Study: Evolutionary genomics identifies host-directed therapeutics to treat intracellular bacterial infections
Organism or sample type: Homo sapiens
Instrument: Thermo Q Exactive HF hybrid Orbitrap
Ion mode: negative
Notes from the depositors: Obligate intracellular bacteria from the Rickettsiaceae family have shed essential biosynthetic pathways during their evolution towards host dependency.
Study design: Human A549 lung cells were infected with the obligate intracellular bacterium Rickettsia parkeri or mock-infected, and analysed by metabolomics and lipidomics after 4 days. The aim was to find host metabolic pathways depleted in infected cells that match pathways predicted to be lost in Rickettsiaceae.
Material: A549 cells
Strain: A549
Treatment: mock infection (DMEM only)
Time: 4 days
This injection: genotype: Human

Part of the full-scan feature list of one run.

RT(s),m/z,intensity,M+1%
518,577.1655,4.2e5,-
518,566.1127,1.5e5,-
518,80.0160,1.0e6,-
518,153.0003,2.9e5,-
518,361.1383,1.2e5,-
519,216.0512,4.2e5,-
519,419.0431,3.5e5,-
519,419.9870,2.9e5,-
519,75.5134,1.6e5,-
519,695.0521,1.5e5,-
519,80.2683,1.0e5,-
519,196.0614,3.2e5,-
519,284.0410,2.9e5,-
519,432.0543,2.4e5,-
519,173.0091,1.8e5,-
519,172.0614,1.5e5,-
519,80.2668,1.4e5,-
519,71.2379,1.4e5,-
519,488.0448,1.4e5,-
519,373.9814,1.3e5,-
519,75.5147,1.2e5,-
519,74.0247,1.1e5,-
520,663.1145,4.9e5,33
520,91.0196,2.7e5,-
520,111.0086,2.3e5,-
520,368.9796,1.7e5,-
520,506.0547,1.4e5,-
520,414.9849,3.9e5,27
520,172.0226,1.7e5,-
520,106.0477,1.6e5,-
520,170.9909,1.5e5,-
520,175.0415,1.2e5,-
520,479.0239,1.0e5,-
520,126.9049,8.6e5,-
520,243.0985,6.0e5,16
520,286.1884,4.8e5,14
520,229.9371,4.2e5,-
520,217.0829,3.7e5,-
520,440.0211,3.1e5,-
520,508.0713,2.0e5,-
520,228.0989,1.9e5,-
520,242.1146,1.7e5,-
520,122.5154,1.6e5,-
520,122.5183,1.3e5,-
520,455.0977,1.1e5,-
520,410.0319,1.0e5,-
521,78.9590,6.6e5,-
521,512.0425,2.3e5,-
521,490.2636,1.2e5,-
521,189.0880,6.6e5,6
522,267.1462,2.2e5,-
522,138.9847,1.3e6,-
522,90.9881,2.8e5,-
522,196.8943,1.2e5,-
523,303.0123,1.2e6,9
523,196.9761,3.4e5,-
523,164.9570,1.7e5,-
523,94.9950,7.4e5,-
523,268.9157,1.9e5,-
523,114.0196,1.6e5,-
523,199.0336,1.3e5,-
523,229.0230,1.1e5,-
523,236.9781,3.0e5,-
523,113.0356,2.7e5,-
523,360.9707,2.1e5,-
523,91.0060,1.9e5,-
523,263.9133,1.8e5,-
523,309.9188,1.3e5,-
523,323.0265,1.3e5,-
523,458.9476,1.2e5,-
523,301.0443,1.1e5,-
524,308.9830,6.1e5,8
524,508.9869,4.2e5,-
524,356.9994,3.2e5,-
524,436.9655,2.2e5,-
524,335.0384,1.5e5,-
524,258.1823,1.1e5,-
524,128.0352,8.4e5,-
525,94.9950,9.5e5,-
525,282.9837,3.3e5,-
525,341.0445,1.5e5,-
525,383.1143,6.8e5,-
525,217.0520,1.2e5,-
525,248.9895,1.1e5,-
525,297.9420,1.1e5,-
526,338.0260,6.1e5,16
526,286.9739,3.1e5,-
526,553.1123,1.4e5,-
526,613.1390,1.1e5,-
526,105.0748,1.2e6,-
526,131.0540,6.9e5,-
526,347.0183,6.6e5,12
526,293.0991,5.5e5,-
526,247.0415,4.4e5,-
526,130.0478,4.4e5,-
526,334.0545,3.1e5,-
526,296.1178,3.0e5,-
526,350.0373,2.8e5,-
526,320.1677,2.7e5,-
526,91.0201,2.6e5,-
526,259.0571,2.1e5,-
526,150.0709,1.9e5,-
526,319.9623,1.8e5,-
526,158.0822,1.7e5,-
526,120.9942,1.4e5,-
526,298.0332,1.1e5,-
526,517.0163,1.1e5,-
526,315.0811,1.4e6,11
526,318.0998,6.5e5,-
526,245.9707,6.3e5,-
526,214.0333,6.1e5,-
526,184.9856,4.9e5,-
526,147.0428,4.9e5,-
526,266.0046,4.2e5,15
526,129.0192,1.9e5,-
526,168.0277,1.6e5,-
526,530.1679,1.5e5,-
526,444.9953,1.5e5,-
526,146.5445,1.4e5,-
526,98.9739,1.4e5,-
526,111.0087,1.3e5,-
526,147.0298,1.3e5,-
526,115.0400,1.1e5,-
526,71.0137,1.1e5,-
526,145.5497,1.1e5,-
527,156.0667,2.8e5,-
527,188.9417,1.5e5,-
527,467.9402,1.4e5,-
527,159.0853,1.0e5,-
527,436.0027,1.5e5,-
527,349.0191,1.1e5,-
528,243.0274,3.1e5,-
528,169.0326,2.5e5,-
528,90.9885,2.2e5,-
528,369.9632,1.5e5,-
528,340.9933,1.5e5,-
528,144.0665,1.1e5,-
529,187.9418,1.0e6,-
529,266.9676,8.8e5,7
529,232.9313,8.8e5,-
529,174.0883,4.5e5,-
529,339.9920,4.0e5,-
529,286.1884,3.7e5,-
529,92.0070,3.6e5,-
529,421.0659,2.6e5,-
529,233.9299,2.4e5,-
529,116.0352,2.1e5,-
529,389.0968,1.8e5,-
529,320.1630,1.6e5,-
529,267.1461,1.5e5,-
529,131.0825,1.4e5,-
529,186.9338,1.2e5,-
529,175.0723,8.3e5,6
529,219.0986,5.8e5,11
529,319.9572,1.9e5,-
529,345.0705,1.6e5,-
529,146.9233,1.2e5,-
529,189.9315,1.1e5,-
530,386.9265,1.1e5,-
530,349.0541,6.7e5,14
530,242.0517,3.6e5,-
530,236.9780,2.8e5,-
530,288.9497,2.4e5,-
530,293.0491,2.0e5,-
530,326.1093,1.7e5,-
530,138.8601,1.5e5,-
531,277.0328,3.8e5,-
531,110.0246,2.9e5,-
531,96.9528,2.1e5,-
531,268.9157,2.0e5,-
531,166.9750,1.5e5,-
531,161.0454,1.5e5,-
531,309.9188,1.4e5,-
531,129.0556,1.4e5,-
531,168.9519,1.4e5,-
531,320.1734,1.2e5,-
531,292.1667,1.1e5,-
532,394.1119,1.6e5,-
532,246.9871,1.4e5,-
532,218.0331,1.2e5,-
532,293.0282,1.1e5,-
532,202.0834,1.1e5,-
532,312.0256,3.1e5,-
532,384.0467,2.1e5,-
532,176.9358,1.1e5,-
533,78.9590,7.0e5,-
533,313.9734,1.2e5,-
533,334.0075,1.1e5,-
533,478.0969,1.3e6,17
533,136.8630,9.6e5,-
533,272.9922,2.9e5,-
533,504.1574,2.6e5,-
533,282.0360,1.9e5,-
533,391.1096,1.8e5,-
533,233.9358,1.6e5,-
533,320.0916,1.3e5,-
534,617.2051,1.5e5,24
535,61.9882,7.8e5,-
535,344.0753,4.5e5,15
535,87.0087,3.6e5,-
535,168.9818,3.1e5,-
535,406.0757,2.9e5,13
535,286.1885,2.4e5,-
535,258.1822,2.2e5,-
535,387.0815,2.0e5,15
535,371.0944,1.4e5,-
536,90.9872,2.3e5,-
536,400.0796,1.7e5,-
536,548.0962,1.6e5,28
536,476.0747,3.2e5,19
537,377.0857,3.5e5,-
537,221.9027,1.3e5,-
537,511.1070,1.3e5,28
537,146.9385,1.2e6,-
537,201.1356,6.9e5,10
537,387.1145,6.6e5,16
537,164.9569,3.1e5,-
537,102.9487,2.1e5,-
537,188.9331,1.6e5,-
537,404.1047,1.4e5,15
537,439.0860,1.4e5,-
538,196.8943,2.6e5,-
538,192.9286,1.8e5,-
538,288.1201,1.0e6,12
538,90.9878,2.8e5,-
538,160.8419,2.2e5,-
538,162.8390,2.2e5,-
538,258.9158,1.2e5,-
539,78.9590,7.3e5,-
539,194.9464,3.3e5,-
539,216.9284,1.6e5,-
539,381.0983,1.0e5,-
539,389.1306,1.6e5,21
540,238.9938,1.6e5,-
540,301.0330,1.6e5,-
540,290.9654,1.2e5,-
540,513.1230,1.1e5,-
540,270.9313,1.1e5,-
540,268.9833,4.5e5,-
540,131.0461,3.5e5,-
540,480.1129,1.3e5,-
540,284.9995,1.3e5,-
541,341.0043,9.6e5,-
541,492.0766,5.8e5,18
541,343.0201,5.7e5,7
541,367.0647,4.7e5,14
541,167.9971,4.1e5,-
541,444.0328,3.8e5,13
541,518.0696,2.8e5,17
541,305.0282,2.7e5,-
541,516.0537,1.6e5,-
541,414.0434,1.4e5,-
541,175.0723,2.5e5,-
541,237.0187,2.3e5,-
541,102.9487,2.1e5,-
541,91.0071,1.0e5,-
542,426.0357,1.4e5,-
542,153.0004,6.5e5,-
542,205.0352,2.7e5,-
542,447.0045,1.6e5,-
542,173.0092,1.6e5,-
542,502.1353,1.4e5,-
542,110.0246,1.0e5,-
542,328.0584,1.0e6,10
542,653.1403,9.8e5,25
542,76.5210,8.2e5,-
542,272.0889,7.6e5,9
542,90.9881,2.8e5,-
542,667.0807,2.6e5,22
542,711.1377,2.2e5,-
542,134.0470,2.0e5,-
542,217.0830,1.9e5,-
542,93.0079,1.7e5,-
542,143.0461,1.2e5,-
542,319.9564,1.1e5,-
542,369.0722,1.1e5,-
542,254.0782,1.0e5,-
543,78.9590,1.1e6,-
543,76.5195,1.0e6,-
543,359.9958,7.3e5,14
543,203.0672,6.0e5,-
543,635.1431,3.7e5,22
543,288.0659,1.7e5,-
543,348.0608,1.3e5,-
543,76.7704,1.2e5,-
543,147.0298,1.2e5,-
543,68.1299,1.1e5,-
543,627.1463,1.1e5,-
543,675.1214,1.0e5,-
543,536.0957,2.6e5,-
544,91.0192,2.7e5,-
544,249.0549,1.9e5,-
545,363.0335,9.8e5,11
545,445.1578,4.8e5,18
545,244.9524,1.4e5,-
545,630.1132,1.3e5,41
545,338.9886,1.0e6,7
545,91.0201,2.5e5,-
546,229.0829,1.4e6,11
546,148.9644,9.8e5,-
546,300.9966,8.4e5,10
546,246.9414,7.0e5,-
546,247.0935,4.6e5,9
546,361.0180,4.5e5,13
546,114.0559,4.4e5,-
546,514.0382,4.3e5,11
546,83.7398,3.7e5,-
546,359.0024,3.3e5,-
546,83.7414,3.3e5,-
546,261.8975,2.9e5,-
546,266.9000,2.5e5,-
546,188.9569,1.7e5,-
546,352.9678,1.7e5,-
546,307.9029,1.4e5,-
546,316.9469,1.4e5,-
546,264.8736,1.4e5,-
546,415.0216,1.2e5,-
546,286.9338,1.1e5,-
546,356.9391,1.1e5,-
546,415.0760,1.1e5,-
546,138.9801,1.1e5,-
546,132.8678,8.9e5,-
546,134.8650,6.6e5,-
546,193.0352,3.2e5,-
546,136.8629,2.7e5,-
546,647.0651,2.3e5,-
546,553.0485,1.7e5,-
546,391.0162,1.3e5,-
546,422.9533,1.3e5,-
546,91.0072,1.2e5,-
546,80.7576,1.0e5,-
546,325.0776,1.0e5,-
547,286.1884,2.0e5,-
547,91.0059,1.7e5,-
547,154.0274,4.0e5,-
547,448.0179,3.2e5,-
547,122.9851,2.9e5,-
548,463.1020,6.1e5,-
548,561.0790,4.9e5,-
548,196.8941,3.7e5,-
548,268.9834,1.3e5,-
548,362.9291,9.4e5,-
548,259.0224,4.1e5,-
548,424.9660,1.3e6,-
548,97.2392,4.1e5,-
549,867.8986,8.5e5,-
549,825.3528,6.8e5,-
549,97.7255,6.3e5,-
549,588.8579,4.5e5,-
549,742.3338,4.6e5,-
549,79.9664,3.1e5,-
549,782.8085,1.3e6,-
549,302.6951,7.5e5,-
549,776.3647,5.6e5,-
549,247.0392,5.0e5,-
549,97.2391,4.6e5,-
550,97.9738,1.1e6,-
550,80.9632,8.6e5,-
550,490.8816,8.5e5,-
550,88.0404,8.4e5,-
550,840.3102,6.1e5,-
550,97.7274,4.5e5,-
551,880.7852,5.3e5,-
551,292.9084,1.0e6,-
551,791.3217,6.3e5,-
551,134.9432,5.0e5,-
551,195.7159,4.2e5,-
551,62.9638,4.1e5,-
552,412.8823,1.3e6,-
552,314.9054,1.0e6,-
552,194.9328,1.0e6,-
552,205.0827,3.9e5,-
553,96.7009,7.3e5,-
553,510.8593,6.6e5,-
553,194.1811,5.5e5,-
553,143.9782,2.7e5,-
554,347.0399,1.0e6,-
554,542.7965,7.9e5,-
554,346.8426,7.7e5,-
554,97.2394,7.5e5,-
554,426.0222,5.5e5,-
554,445.0166,5.3e5,-
554,275.0884,4.8e5,-
554,176.9767,1.0e6,-
555,189.0514,5.3e5,-
555,142.9436,1.8e5,-
555,194.9600,5.6e5,-
555,261.0380,3.3e5,-
556,209.0237,8.8e5,-
556,92.0070,3.9e5,-
556,380.9394,3.8e5,-
556,390.8851,2.6e5,-
556,121.0294,2.0e5,-
556,218.0664,1.6e5,-
557,91.0202,1.6e5,-
557,233.0776,4.5e5,-
558,96.9749,1.1e6,-
558,444.8196,7.6e5,-
558,272.1727,3.6e5,-
558,336.1678,1.7e5,-
